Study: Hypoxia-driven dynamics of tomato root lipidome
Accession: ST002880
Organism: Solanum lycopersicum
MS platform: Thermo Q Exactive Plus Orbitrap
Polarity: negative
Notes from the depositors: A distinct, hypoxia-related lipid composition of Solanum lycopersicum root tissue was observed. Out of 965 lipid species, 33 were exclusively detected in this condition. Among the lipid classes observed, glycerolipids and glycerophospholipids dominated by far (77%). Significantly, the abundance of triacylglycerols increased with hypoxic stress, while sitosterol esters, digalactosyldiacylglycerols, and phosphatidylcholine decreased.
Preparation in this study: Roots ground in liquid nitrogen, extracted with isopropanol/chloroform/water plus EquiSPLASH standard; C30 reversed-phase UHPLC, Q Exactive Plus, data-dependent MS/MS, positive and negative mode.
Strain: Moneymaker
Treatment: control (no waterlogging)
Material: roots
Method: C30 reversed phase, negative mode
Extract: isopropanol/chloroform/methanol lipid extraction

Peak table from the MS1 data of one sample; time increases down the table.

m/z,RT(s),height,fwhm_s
166.982,598,6.9e4,28
543.385,600,1.8e5,11
158.969,600,1.4e5,27
479.311,601,2.2e5,13
115.880,601,1.8e5,32
158.968,601,1.8e5,49
158.911,601,1.3e5,37
144.916,601,8.6e4,8
144.980,601,7.4e4,10
132.873,601,5.8e4,27
112.980,603,1.6e5,38
115.915,603,1.6e5,20
633.438,603,1.2e5,10
593.379,603,9.5e4,16
173.925,606,1.6e5,121
597.190,606,8.3e4,22
638.441,608,5.7e4,14
615.385,610,6.6e4,10
112.998,610,6.5e4,8
569.379,611,2.7e5,14
669.496,611,7.6e4,9
146.922,613,3.2e5,127
839.499,613,2.0e5,8
671.426,613,7.4e4,12
697.490,614,2.9e5,16
529.347,614,2.4e5,12
817.488,616,1.7e5,9
112.998,616,6.4e4,16
437.206,617,5.7e4,19
113.023,619,2.3e5,38
109.066,619,1.4e5,16
116.924,619,9.7e4,12
109.178,619,7.8e4,14
115.915,624,1.6e5,11
159.041,624,7.8e4,17
159.982,624,7.5e4,54
113.024,624,6.5e4,17
160.917,625,3.0e5,54
118.931,625,1.6e5,56
202.857,625,1.5e5,14
